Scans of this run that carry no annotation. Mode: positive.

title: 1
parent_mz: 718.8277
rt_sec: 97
peakList:
  70.013: 16
  169.066: 12
  171.044: 27
  242.092: 14
  244.107: 90
  245.109: 15
  260.105: 14
  268.106: 12
  284.144: 14
  414.191: 58
  415.192: 13
  430.221: 35
  448.193: 30
  511.247: 69
  512.233: 25
  533.232: 22
  533.735: 11
  571.275: 16
  617.283: 15
  628.271: 23
  629.273: 12
  645.792: 12
  654.797: 100
  655.298: 73
  655.799: 29
  681.323: 69
  682.327: 29
  718.826: 62

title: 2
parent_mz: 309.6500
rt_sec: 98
peakList:
  70.013: 5
  84.032: 4
  86.012: 8
  120.041: 100
  121.043: 7
  127.047: 12
  129.064: 9
  130.048: 6
  143.045: 11
  147.077: 13
  155.048: 8
  171.046: 9
  177.072: 35
  178.075: 3
  226.132: 6
  244.143: 32
  245.149: 2
  286.121: 2
  301.170: 22
  302.171: 2

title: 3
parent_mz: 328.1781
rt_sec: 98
peakList:
  70.013: 18
  84.032: 13
  86.012: 18
  86.048: 47
  101.027: 6
  110.028: 7
  127.047: 26
  129.026: 6
  129.063: 16
  130.048: 13
  143.046: 22
  143.081: 20
  147.077: 27
  149.025: 11
  155.047: 22
  156.049: 5
  171.045: 20
  187.116: 5
  226.130: 23
  227.132: 5
  244.144: 100
  245.147: 11
  255.124: 8
  283.158: 4
  286.119: 5
  301.170: 71
  302.174: 15
  312.150: 4

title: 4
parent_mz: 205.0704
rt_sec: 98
peakList:
  91.007: 28
  93.025: 3
  100.963: 5
  102.923: 11
  103.010: 32
  104.015: 6
  110.035: 4
  114.001: 18
  115.013: 7
  117.017: 16
  118.025: 8
  118.979: 6
  120.041: 100
  120.939: 4
  120.966: 4
  121.042: 11
  121.927: 4
  130.027: 12
  131.012: 22
  132.042: 22
  133.047: 3
  138.983: 10
  144.045: 10
  146.024: 6
  162.985: 21
  163.999: 8
  175.086: 3
  180.999: 15

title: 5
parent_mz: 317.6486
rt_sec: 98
peakList:
  70.013: 10
  86.012: 5
  86.049: 8
  100.031: 3
  103.009: 3
  104.989: 3
  116.030: 11
  120.040: 100
  121.044: 12
  127.048: 20
  128.032: 16
  143.046: 15
  145.062: 12
  149.024: 17
  155.047: 14
  163.075: 12
  171.045: 16
  173.098: 22
  177.072: 40
  178.074: 5
  242.128: 12
  243.130: 3
  247.084: 3
  256.091: 6
  260.141: 18
  277.007: 5
  286.124: 3
  299.155: 5

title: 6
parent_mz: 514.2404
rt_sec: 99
peakList:
  70.013: 19
  86.013: 3
  127.048: 15
  129.026: 4
  143.046: 4
  155.047: 28
  156.050: 5
  171.044: 6
  173.061: 7
  186.093: 4
  187.079: 100
  188.082: 11
  189.058: 10
  226.095: 7
  227.080: 5
  242.091: 4
  244.107: 40
  245.110: 4
  255.089: 4
  260.104: 11
  312.121: 4
  327.156: 4
  343.158: 5
  357.151: 5
  412.210: 4
  421.182: 5
  458.195: 5
  514.243: 7

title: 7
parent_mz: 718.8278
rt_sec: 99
peakList:
  70.013: 20
  101.028: 16
  129.026: 12
  169.065: 13
  171.044: 21
  244.108: 76
  260.103: 12
  268.110: 13
  284.142: 14
  399.664: 12
  414.189: 60
  430.222: 47
  448.194: 25
  448.693: 12
  511.247: 76
  512.242: 27
  533.231: 32
  533.732: 12
  571.269: 20
  617.778: 12
  628.271: 16
  645.796: 19
  654.797: 100
  655.298: 66
  655.799: 30
  681.319: 67
  682.325: 23
  718.830: 52

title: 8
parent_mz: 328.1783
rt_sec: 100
peakList:
  70.013: 17
  84.032: 15
  86.012: 15
  86.049: 50
  101.025: 6
  110.029: 8
  115.044: 7
  116.030: 7
  127.048: 34
  129.027: 13
  129.064: 32
  130.049: 15
  141.066: 6
  143.045: 19
  143.082: 18
  147.078: 28
  149.026: 15
  155.048: 27
  171.046: 29
  226.130: 23
  227.114: 8
  244.143: 100
  245.146: 16
  255.124: 6
  286.121: 10
  301.170: 71
  302.172: 10
  320.112: 6

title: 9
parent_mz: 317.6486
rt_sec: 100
peakList:
  70.013: 11
  86.013: 7
  86.048: 9
  103.010: 3
  104.990: 4
  116.030: 10
  120.040: 100
  121.044: 11
  127.048: 14
  128.032: 13
  129.063: 3
  143.045: 12
  145.062: 9
  149.025: 19
  150.028: 3
  155.047: 16
  163.074: 12
  171.045: 15
  173.097: 24
  177.072: 40
  178.076: 4
  242.128: 12
  256.092: 4
  260.139: 22
  261.143: 3
  286.121: 3
  292.968: 3
  299.156: 5

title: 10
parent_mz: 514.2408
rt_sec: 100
peakList:
  70.013: 23
  127.048: 26
  129.063: 8
  141.066: 5
  145.061: 4
  155.048: 40
  156.048: 4
  171.048: 6
  173.062: 7
  187.079: 100
  188.080: 14
  189.058: 8
  199.082: 5
  226.094: 7
  227.080: 5
  242.090: 7
  244.107: 43
  255.125: 4
  260.100: 5
  268.108: 4
  272.112: 7
  301.134: 5
  343.150: 9
  357.147: 5
  398.194: 6
  412.180: 5
  412.208: 4
  458.194: 5

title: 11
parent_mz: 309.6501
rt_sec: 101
peakList:
  70.013: 6
  84.032: 4
  86.012: 9
  120.040: 100
  121.044: 9
  127.047: 12
  129.064: 6
  130.048: 6
  143.045: 9
  147.078: 14
  155.047: 8
  171.045: 9
  177.072: 32
  178.075: 4
  226.130: 6
  244.143: 30
  245.146: 4
  301.170: 21
  302.172: 3

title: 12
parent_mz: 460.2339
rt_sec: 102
peakList:
  70.013: 4
  86.012: 33
  86.049: 11
  87.015: 3
  120.026: 4
  127.047: 5
  129.064: 5
  143.045: 42
  143.082: 24
  144.048: 5
  155.047: 8
  159.043: 24
  171.045: 54
  171.081: 4
  172.050: 6
  173.060: 9
  174.063: 6
  177.056: 16
  187.113: 4
  189.058: 11
  201.097: 5
  245.088: 7
  270.125: 4
  271.128: 7
  272.105: 41
  273.108: 7
  290.117: 100
  291.119: 17

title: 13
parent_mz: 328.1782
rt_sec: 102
peakList:
  70.013: 28
  84.032: 9
  86.011: 22
  86.048: 43
  104.991: 6
  115.045: 6
  116.028: 5
  127.047: 34
  129.028: 12
  129.063: 30
  130.048: 7
  143.044: 26
  143.082: 26
  147.078: 24
  149.023: 27
  155.048: 20
  158.056: 7
  171.046: 27
  172.076: 7
  175.088: 6
  214.104: 9
  226.132: 22
  244.144: 100
  245.146: 12
  255.124: 7
  286.121: 7
  301.169: 65
  312.153: 7

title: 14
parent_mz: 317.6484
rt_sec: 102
peakList:
  70.013: 8
  86.012: 6
  86.049: 7
  100.031: 2
  104.990: 4
  110.030: 3
  116.029: 12
  120.040: 100
  121.043: 10
  127.047: 14
  128.032: 14
  129.064: 3
  143.046: 12
  145.062: 13
  149.025: 17
  155.048: 8
  163.075: 13
  171.045: 18
  173.098: 17
  177.071: 40
  178.074: 6
  225.098: 4
  242.128: 11
  243.135: 3
  256.090: 4
  260.140: 18
  261.145: 3
  299.153: 5

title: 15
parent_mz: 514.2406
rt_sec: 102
peakList:
  70.013: 21
  127.048: 21
  129.064: 8
  141.066: 6
  155.047: 33
  157.064: 5
  159.042: 4
  171.043: 10
  173.061: 6
  187.041: 5
  187.078: 100
  188.083: 10
  189.058: 11
  212.078: 5
  213.063: 4
  226.094: 7
  227.080: 7
  242.093: 6
  244.107: 39
  245.108: 6
  260.103: 6
  268.106: 5
  343.147: 5
  357.154: 7
  412.209: 6
  414.187: 5
  458.193: 7
  514.242: 8

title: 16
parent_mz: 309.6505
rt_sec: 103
peakList:
  70.013: 6
  84.033: 4
  86.012: 9
  103.011: 2
  120.040: 100
  121.044: 10
  127.048: 12
  129.064: 8
  130.048: 5
  143.045: 12
  147.078: 12
  155.047: 7
  171.045: 12
  177.071: 33
  178.075: 6
  226.130: 7
  244.143: 28
  245.147: 4
  301.170: 21
  302.174: 3

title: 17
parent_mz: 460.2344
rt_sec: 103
peakList:
  70.013: 3
  86.012: 38
  86.049: 8
  116.029: 2
  120.025: 5
  127.047: 4
  143.045: 34
  143.082: 28
  144.047: 4
  155.047: 5
  156.050: 2
  159.043: 22
  160.046: 3
  171.045: 45
  171.082: 4
  172.049: 5
  173.060: 6
  174.065: 4
  177.057: 12
  189.058: 8
  244.108: 2
  245.091: 7
  270.126: 3
  271.132: 4
  272.104: 38
  273.108: 8
  290.117: 100
  291.121: 13

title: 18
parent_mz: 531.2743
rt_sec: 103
peakList:
  86.012: 45
  127.048: 18
  131.043: 9
  141.066: 10
  143.045: 42
  143.082: 23
  155.047: 20
  159.043: 19
  171.045: 90
  172.046: 12
  173.062: 28
  183.119: 11
  189.057: 15
  191.074: 31
  226.094: 21
  230.090: 37
  244.108: 12
  248.104: 10
  255.125: 14
  272.104: 55
  312.151: 12
  343.148: 58
  344.152: 13
  361.159: 100
  361.689: 21
  362.165: 21
  446.727: 16
  497.280: 14

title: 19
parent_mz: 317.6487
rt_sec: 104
peakList:
  70.013: 9
  86.013: 7
  86.048: 6
  103.011: 2
  104.990: 3
  116.030: 10
  120.040: 100
  121.043: 10
  127.048: 16
  128.032: 14
  129.063: 3
  143.045: 10
  145.061: 11
  149.024: 14
  155.047: 15
  163.074: 10
  171.045: 18
  173.097: 25
  174.100: 3
  177.072: 38
  178.076: 4
  188.040: 2
  242.127: 9
  243.133: 3
  256.095: 2
  260.139: 17
  292.969: 3
  299.154: 5

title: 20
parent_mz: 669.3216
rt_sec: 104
peakList:
  70.013: 13
  127.048: 24
  155.047: 36
  169.067: 8
  171.044: 11
  191.038: 12
  226.095: 25
  254.128: 20
  260.103: 12
  283.120: 11
  288.101: 100
  289.104: 16
  297.174: 10
  325.174: 15
  345.127: 77
  346.130: 12
  354.202: 21
  355.153: 8
  382.198: 27
  416.173: 8
  430.187: 14
  438.193: 12
  501.227: 22
  513.227: 63
  514.232: 16
  570.250: 26
  571.259: 8
  669.321: 86

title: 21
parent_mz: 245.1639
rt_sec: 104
peakList:
  70.013: 21
  82.016: 10
  84.031: 13
  86.049: 100
  95.018: 10
  98.931: 10
  110.027: 8
  113.053: 7
  115.051: 7
  116.030: 10
  120.039: 14
  125.035: 7
  129.064: 8
  132.918: 8
  136.022: 7
  140.933: 7
  140.979: 8
  155.053: 10
  156.047: 13
  156.992: 8
  157.042: 7
  158.027: 6
  162.985: 11
  167.949: 8
  185.967: 10
  186.079: 7
  186.107: 7
  200.988: 10

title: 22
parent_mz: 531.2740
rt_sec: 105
peakList:
  86.012: 33
  127.011: 9
  127.047: 15
  141.067: 9
  143.045: 34
  143.082: 21
  155.048: 16
  159.044: 15
  171.045: 88
  173.061: 27
  189.058: 18
  191.074: 30
  226.095: 16
  228.076: 9
  230.089: 32
  244.108: 9
  248.100: 12
  255.126: 13
  272.105: 45
  273.106: 8
  312.151: 10
  343.148: 46
  344.153: 10
  361.160: 100
  361.691: 14
  362.162: 18
  446.729: 23
  497.279: 11

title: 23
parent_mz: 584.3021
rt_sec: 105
peakList:
  70.013: 6
  86.012: 7
  127.047: 21
  143.082: 21
  155.047: 32
  171.045: 13
  171.081: 12
  172.081: 5
  187.079: 10
  189.058: 47
  190.062: 5
  226.094: 10
  242.126: 5
  244.107: 6
  254.092: 4
  272.103: 11
  283.121: 8
  286.122: 100
  287.124: 16
  299.157: 6
  325.139: 5
  343.148: 24
  368.219: 8
  396.214: 6
  400.175: 5
  414.191: 9
  418.185: 22
  584.305: 9

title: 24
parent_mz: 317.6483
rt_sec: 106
peakList:
  70.013: 6
  86.013: 11
  86.048: 7
  104.990: 5
  110.028: 3
  116.030: 12
  120.040: 100
  121.044: 9
  127.048: 20
  128.031: 15
  129.062: 3
  143.045: 11
  145.062: 10
  149.024: 16
  150.027: 3
  155.047: 11
  163.075: 12
  171.045: 13
  173.097: 20
  174.100: 3
  177.071: 44
  178.074: 4
  188.041: 4
  242.127: 9
  260.140: 21
  261.144: 3
  292.966: 4
  299.157: 4

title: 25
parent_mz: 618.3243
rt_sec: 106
peakList:
  86.012: 9
  143.046: 7
  155.047: 7
  171.045: 20
  177.071: 14
  226.129: 11
  244.144: 48
  245.146: 8
  246.086: 36
  257.104: 21
  258.105: 7
  301.171: 20
  318.115: 7
  331.938: 10
  342.201: 14
  351.947: 8
  393.959: 19
  413.967: 11
  414.225: 99
  415.229: 22
  415.962: 13
  455.979: 16
  475.988: 24
  477.984: 38
  540.002: 100
  541.003: 7
  558.014: 36
  618.325: 66

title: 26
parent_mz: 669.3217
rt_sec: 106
peakList:
  70.012: 8
  127.047: 25
  155.047: 29
  157.062: 8
  171.046: 9
  226.094: 24
  254.128: 20
  260.105: 8
  270.087: 12
  283.122: 22
  288.101: 100
  289.104: 14
  297.177: 13
  325.172: 10
  345.127: 74
  346.128: 13
  354.200: 30
  382.198: 25
  416.177: 7
  430.189: 12
  438.188: 10
  501.226: 24
  513.227: 57
  514.228: 17
  570.251: 27
  571.250: 10
  651.309: 7
  669.323: 90

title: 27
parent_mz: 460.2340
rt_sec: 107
peakList:
  70.013: 4
  86.012: 42
  86.048: 10
  87.016: 2
  120.025: 5
  127.048: 4
  129.064: 2
  143.045: 41
  143.082: 25
  144.048: 3
  144.086: 3
  155.046: 4
  159.043: 24
  171.045: 52
  172.048: 3
  173.061: 6
  174.065: 3
  177.056: 15
  187.114: 3
  189.058: 5
  245.092: 7
  270.126: 5
  271.130: 3
  272.105: 49
  273.109: 7
  290.117: 100
  291.120: 16
  292.120: 3

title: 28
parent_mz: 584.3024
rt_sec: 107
peakList:
  70.013: 7
  86.012: 5
  127.047: 16
  143.082: 19
  155.048: 35
  171.045: 10
  171.081: 14
  173.061: 4
  187.078: 10
  189.058: 41
  190.061: 4
  226.094: 8
  242.128: 6
  244.107: 6
  254.092: 4
  268.108: 5
  272.105: 11
  283.122: 8
  286.122: 100
  287.124: 18
  299.156: 6
  343.147: 19
  368.219: 9
  396.215: 5
  400.172: 6
  414.192: 9
  418.185: 17
  584.302: 9

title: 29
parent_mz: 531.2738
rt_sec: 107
peakList:
  70.013: 8
  86.012: 33
  127.047: 14
  141.066: 10
  143.045: 30
  143.082: 17
  155.048: 16
  159.043: 18
  169.066: 12
  171.045: 82
  173.061: 23
  189.057: 15
  191.074: 29
  226.094: 16
  230.089: 29
  244.107: 11
  248.102: 8
  255.124: 11
  272.104: 40
  273.108: 9
  312.153: 9
  343.148: 48
  344.152: 8
  361.160: 100
  361.689: 19
  362.162: 14
  446.729: 16
  497.280: 14

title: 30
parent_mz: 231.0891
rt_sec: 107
peakList:
  84.033: 2
  117.016: 3
  118.024: 7
  130.026: 18
  131.029: 2
  132.922: 2
  142.029: 3
  143.037: 46
  144.044: 12
  146.025: 7
  150.934: 4
  154.031: 13
  155.037: 3
  156.048: 9
  157.053: 11
  158.063: 100
  159.067: 8
  167.041: 4
  168.049: 27
  169.055: 5
  170.057: 2
  172.044: 3
  183.062: 2
  188.041: 3
  196.046: 4
  214.062: 4

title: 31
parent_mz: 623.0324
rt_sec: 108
peakList:
  269.917: 4
  287.930: 5
  289.927: 6
  331.939: 7
  351.948: 9
  393.960: 19
  413.967: 12
  415.963: 12
  455.980: 14
  457.975: 5
  475.987: 18
  477.983: 32
  540.002: 88
  541.003: 9
  558.014: 29
  623.032: 100

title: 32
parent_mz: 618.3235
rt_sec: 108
peakList:
  86.012: 12
  155.048: 10
  171.045: 25
  177.072: 14
  200.075: 9
  226.132: 10
  244.143: 46
  246.087: 41
  247.089: 8
  257.105: 27
  286.121: 8
  301.171: 25
  318.116: 8
  331.939: 8
  342.201: 15
  351.946: 8
  370.196: 9
  393.959: 15
  413.968: 13
  414.226: 100
  415.229: 26
  415.962: 12
  455.982: 16
  475.988: 23
  477.983: 37
  540.004: 94
  558.014: 34
  618.325: 66

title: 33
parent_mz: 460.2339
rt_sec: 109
peakList:
  67.996: 3
  70.013: 4
  86.012: 49
  86.048: 10
  116.029: 3
  120.025: 7
  129.062: 2
  143.045: 49
  143.082: 28
  144.049: 3
  155.049: 4
  159.043: 26
  160.048: 2
  171.045: 54
  171.082: 3
  172.048: 5
  173.060: 6
  174.065: 3
  177.056: 16
  189.058: 7
  245.091: 5
  270.125: 3
  271.128: 4
  272.104: 45
  273.108: 8
  290.117: 100
  291.120: 16

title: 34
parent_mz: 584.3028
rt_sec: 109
peakList:
  70.014: 4
  127.047: 17
  143.082: 19
  155.047: 35
  171.045: 9
  171.081: 12
  173.062: 5
  187.078: 5
  189.058: 39
  190.062: 4
  226.094: 7
  242.128: 5
  244.107: 3
  268.110: 3
  272.104: 9
  283.122: 6
  286.122: 100
  287.125: 16
  299.153: 7
  325.136: 4
  343.149: 25
  368.216: 8
  396.214: 4
  400.174: 4
  414.160: 3
  414.189: 6
  418.185: 13
  584.305: 8

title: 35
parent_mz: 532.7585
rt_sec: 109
peakList:
  86.012: 14
  127.012: 8
  141.066: 7
  143.046: 17
  143.083: 7
  155.048: 6
  159.043: 6
  171.045: 41
  173.060: 12
  189.058: 10
  191.074: 15
  226.097: 6
  228.075: 5
  230.090: 16
  248.104: 7
  272.105: 28
  273.108: 6
  343.148: 37
  344.152: 8
  361.160: 100
  361.690: 28
  362.163: 18
  362.190: 16
  390.201: 6
  446.729: 47
  447.231: 24
  447.731: 5
  497.276: 14

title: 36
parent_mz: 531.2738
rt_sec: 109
peakList:
  70.013: 14
  86.012: 45
  127.049: 16
  141.066: 13
  143.045: 44
  143.082: 22
  155.048: 29
  159.043: 14
  169.064: 10
  171.045: 100
  172.046: 11
  173.061: 26
  189.057: 14
  191.074: 31
  226.095: 27
  230.091: 27
  244.108: 10
  248.103: 11
  255.123: 17
  272.104: 45
  312.151: 24
  343.148: 51
  361.160: 100
  361.688: 31
  362.170: 17
  446.729: 28
  447.231: 16
  497.280: 29

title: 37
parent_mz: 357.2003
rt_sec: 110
peakList:
  70.013: 37
  86.012: 5
  86.048: 9
  101.027: 6
  110.028: 8
  120.040: 7
  127.048: 45
  129.027: 8
  129.063: 10
  141.065: 7
  143.045: 8
  143.081: 5
  155.047: 40
  156.046: 8
  163.044: 6
  169.068: 10
  183.119: 12
  211.082: 13
  226.095: 6
  229.131: 100
  230.132: 14
  261.085: 5
  269.130: 5
  275.079: 4
  286.159: 16
  295.086: 5
  301.167: 4
  335.076: 6

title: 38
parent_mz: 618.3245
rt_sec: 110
peakList:
  86.013: 8
  143.046: 10
  155.048: 10
  171.045: 27
  177.072: 11
  197.100: 8
  200.075: 9
  226.130: 10
  229.106: 11
  244.144: 41
  246.087: 58
  257.103: 38
  268.147: 8
  301.171: 23
  342.200: 23
  370.198: 10
  373.198: 13
  393.962: 14
  413.969: 10
  414.226: 100
  415.228: 26
  415.962: 14
  455.980: 13
  475.987: 16
  477.985: 28
  540.003: 79
  558.014: 27
  618.324: 61

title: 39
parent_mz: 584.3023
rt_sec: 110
peakList:
  70.013: 6
  127.047: 17
  143.082: 20
  155.048: 30
  171.045: 8
  171.081: 12
  187.080: 4
  189.058: 39
  212.077: 3
  226.094: 8
  242.126: 5
  244.108: 5
  272.104: 6
  283.121: 8
  286.122: 100
  287.124: 15
  297.177: 3
  299.155: 6
  325.137: 3
  343.147: 18
  344.148: 4
  368.217: 7
  396.215: 5
  400.173: 5
  414.157: 3
  414.188: 6
  418.184: 12
  584.303: 9

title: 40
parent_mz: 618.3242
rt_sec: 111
peakList:
  86.011: 13
  143.045: 9
  155.047: 10
  171.045: 29
  177.072: 13
  197.101: 8
  200.076: 10
  229.106: 12
  244.144: 52
  246.086: 75
  247.090: 9
  257.103: 41
  258.106: 8
  301.170: 20
  331.939: 8
  342.200: 24
  370.196: 12
  373.196: 14
  393.958: 16
  413.968: 9
  414.226: 100
  415.229: 23
  455.981: 14
  475.989: 15
  477.983: 28
  540.003: 69
  558.014: 27
  618.327: 69

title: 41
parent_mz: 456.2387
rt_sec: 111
peakList:
  70.013: 12
  86.012: 22
  86.048: 9
  114.050: 3
  116.029: 27
  127.048: 13
  129.064: 5
  143.046: 25
  143.081: 16
  155.047: 39
  156.050: 2
  159.044: 8
  159.079: 27
  169.066: 3
  171.045: 28
  173.061: 81
  174.065: 7
  177.055: 9
  187.078: 4
  189.059: 8
  197.099: 3
  245.092: 9
  270.126: 100
  271.127: 10
  272.105: 18
  286.121: 3
  288.103: 2
  290.118: 40

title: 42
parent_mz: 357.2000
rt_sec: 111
peakList:
  70.013: 39
  86.012: 9
  86.048: 16
  98.931: 11
  101.028: 7
  104.990: 8
  110.029: 11
  120.041: 8
  127.047: 46
  129.027: 7
  129.064: 16
  132.063: 6
  141.066: 18
  143.046: 10
  143.082: 7
  155.047: 35
  156.047: 12
  163.044: 7
  169.065: 11
  171.045: 7
  183.120: 14
  204.107: 7
  211.081: 20
  229.131: 100
  230.133: 11
  286.158: 14
  295.085: 7
  335.077: 18

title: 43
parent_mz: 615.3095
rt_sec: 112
peakList:
  86.012: 12
  129.028: 10
  143.045: 10
  143.082: 7
  155.048: 16
  171.045: 32
  177.073: 9
  197.101: 12
  200.074: 12
  212.076: 8
  226.131: 7
  229.106: 13
  244.143: 42
  246.087: 100
  247.090: 12
  256.147: 7
  257.104: 57
  258.104: 7
  268.145: 7
  284.141: 7
  299.153: 7
  301.170: 22
  342.201: 35
  343.204: 7
  370.198: 18
  373.197: 19
  414.225: 87
  415.230: 12

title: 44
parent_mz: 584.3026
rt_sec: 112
peakList:
  70.013: 6
  127.048: 19
  143.082: 21
  155.047: 37
  171.045: 5
  171.081: 15
  172.081: 4
  187.079: 4
  189.058: 49
  190.061: 6
  226.094: 9
  240.149: 3
  242.127: 6
  244.107: 4
  268.110: 5
  272.104: 5
  283.122: 7
  286.121: 100
  287.124: 16
  297.174: 3
  299.154: 6
  343.148: 19
  344.150: 4
  368.218: 9
  396.215: 5
  414.190: 7
  418.185: 8
  584.303: 9

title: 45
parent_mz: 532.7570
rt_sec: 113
peakList:
  70.013: 9
  86.013: 17
  127.012: 8
  127.047: 12
  141.066: 10
  143.045: 24
  155.047: 16
  169.065: 10
  171.045: 49
  173.024: 11
  173.061: 9
  189.059: 13
  226.095: 15
  230.090: 13
  272.105: 16
  311.158: 8
  312.151: 8
  339.154: 15
  343.148: 17
  361.160: 46
  361.689: 64
  362.191: 31
  390.201: 10
  446.730: 100
  447.230: 45
  447.731: 15
  497.280: 32
  498.281: 8

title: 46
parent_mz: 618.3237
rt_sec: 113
peakList:
  86.012: 12
  143.045: 10
  155.047: 10
  171.045: 31
  177.071: 7
  197.101: 8
  200.075: 11
  226.130: 9
  229.106: 9
  244.144: 43
  246.086: 71
  247.089: 10
  257.103: 40
  284.141: 8
  301.170: 23
  342.200: 25
  370.197: 13
  373.197: 18
  393.959: 11
  413.968: 8
  414.226: 100
  415.229: 19
  455.981: 13
  475.988: 13
  477.983: 25
  540.003: 66
  558.015: 27
  618.325: 61

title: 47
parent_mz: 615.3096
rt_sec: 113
peakList:
  86.012: 11
  129.027: 8
  143.045: 12
  155.047: 15
  169.102: 10
  171.044: 43
  177.072: 10
  186.057: 9
  197.100: 10
  200.075: 14
  226.131: 7
  229.106: 15
  244.143: 47
  246.086: 100
  247.090: 11
  256.145: 8
  257.103: 62
  268.144: 7
  284.143: 10
  299.153: 7
  301.170: 20
  325.172: 8
  342.200: 38
  343.204: 9
  370.198: 18
  373.197: 29
  414.227: 81
  415.229: 12

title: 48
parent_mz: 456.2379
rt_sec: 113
peakList:
  70.013: 15
  86.012: 18
  86.048: 6
  115.046: 4
  116.029: 34
  127.047: 14
  129.027: 3
  129.064: 5
  143.045: 13
  143.081: 9
  155.047: 38
  159.044: 8
  159.079: 30
  171.045: 20
  173.061: 99
  174.064: 10
  177.057: 5
  187.080: 4
  189.057: 8
  201.096: 4
  245.092: 8
  261.100: 5
  270.125: 100
  271.130: 16
  272.104: 7
  286.121: 6
  288.100: 3
  290.117: 22

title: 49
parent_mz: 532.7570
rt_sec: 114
peakList:
  70.013: 9
  86.012: 24
  127.012: 13
  127.048: 10
  141.066: 12
  143.045: 26
  145.026: 10
  155.048: 16
  169.066: 14
  171.045: 51
  173.026: 9
  191.072: 9
  226.096: 14
  255.124: 11
  268.073: 10
  268.109: 11
  272.105: 12
  339.151: 12
  343.145: 13
  361.159: 36
  361.690: 73
  362.190: 38
  390.200: 14
  446.730: 100
  447.231: 62
  447.729: 14
  497.278: 34
  498.281: 12

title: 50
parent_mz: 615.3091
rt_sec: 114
peakList:
  86.012: 15
  86.048: 9
  129.027: 10
  143.045: 12
  143.082: 8
  155.047: 12
  169.102: 7
  171.045: 40
  177.072: 13
  197.101: 13
  200.076: 16
  226.131: 9
  229.106: 13
  244.143: 52
  246.087: 100
  247.090: 12
  256.144: 9
  257.103: 61
  258.105: 8
  268.146: 12
  284.143: 14
  301.171: 24
  342.199: 42
  343.204: 9
  370.198: 18
  373.198: 36
  414.226: 91
  415.230: 12

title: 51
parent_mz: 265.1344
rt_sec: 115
peakList:
  70.012: 8
  72.029: 56
  84.031: 9
  86.010: 3
  86.049: 3
  91.008: 3
  102.925: 3
  103.008: 4
  110.029: 3
  112.047: 2
  116.032: 2
  120.040: 100
  121.042: 12
  127.048: 3
  129.064: 6
  131.006: 2
  136.039: 3
  136.993: 3
  140.932: 2
  144.973: 2
  149.026: 3
  162.988: 6
  166.054: 18
  180.998: 9

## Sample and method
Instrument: impact HD
Preparation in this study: Culture extracts by C18 SPE, resuspended in 80% methanol with amitriptyline standard; UltiMate 3000 UPLC, Kinetex C18 column (50x2.1 mm), Maxis Q-TOF, ESI positive, 5-100% acetonitrile gradient.
Sample: extract: methanol; medium: DSMZ medium 514; setting: growth temperature 28 C; run type: medium control
Title: Untargeted LC-MS/MS bacterial exometabolome
Tags: Natural products
Repository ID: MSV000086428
